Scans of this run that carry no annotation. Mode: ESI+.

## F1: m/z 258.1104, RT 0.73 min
strong (>30%): 104.1071
medium (5-30%): 86.0966 125.0000 184.0736

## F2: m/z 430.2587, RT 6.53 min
strong (>30%): 430.2561
medium (5-30%): 79.0545 81.0701 91.0543 93.0700 95.0494 95.0855 105.0701 107.0857 109.0649 110.0966 117.0700 119.0855 121.0649 131.0856 135.0805 149.0965 157.1015 159.0807 183.1165 335.1479 349.1638 363.1426 367.1768 377.1571 377.1963 381.1548 395.1696

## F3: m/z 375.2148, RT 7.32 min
strong (>30%): 86.0966 375.2163
medium (5-30%): 81.0701 93.0699 95.0491 95.0856 97.0651 105.0700 107.0857 109.0650 109.1013 119.0856 121.1011 123.0806 131.0856 135.0805 141.0909 143.0857 145.1014 149.0964 157.1013 161.0962 173.0965 311.1644 329.1749 357.1690 357.2065 358.1897

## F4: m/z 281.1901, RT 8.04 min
strong (>30%): 281.1934
medium (5-30%): 81.0701 83.0494 93.0700 95.0856 105.0699 107.0856 119.0858 121.1013 131.0856 133.1012 151.0754 157.1014 161.0963 165.0911 169.1010 175.1121 183.1170 189.1277 197.1328 203.1072 203.1436 204.1105 231.1381 245.1539 246.1210 249.1489 263.1643

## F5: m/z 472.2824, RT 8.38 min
strong (>30%): 104.1070
medium (5-30%): 86.0966 124.9999 184.0735 472.2829

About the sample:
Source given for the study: Ocean Environmental Samples
Mass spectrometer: Q Exactive
Setting: ocean, CCE P2107 cruise
Method: Q Exactive
Project: 220420 CCEP2107JA EnvMetabOrbi
Keywords: Ocean
Repository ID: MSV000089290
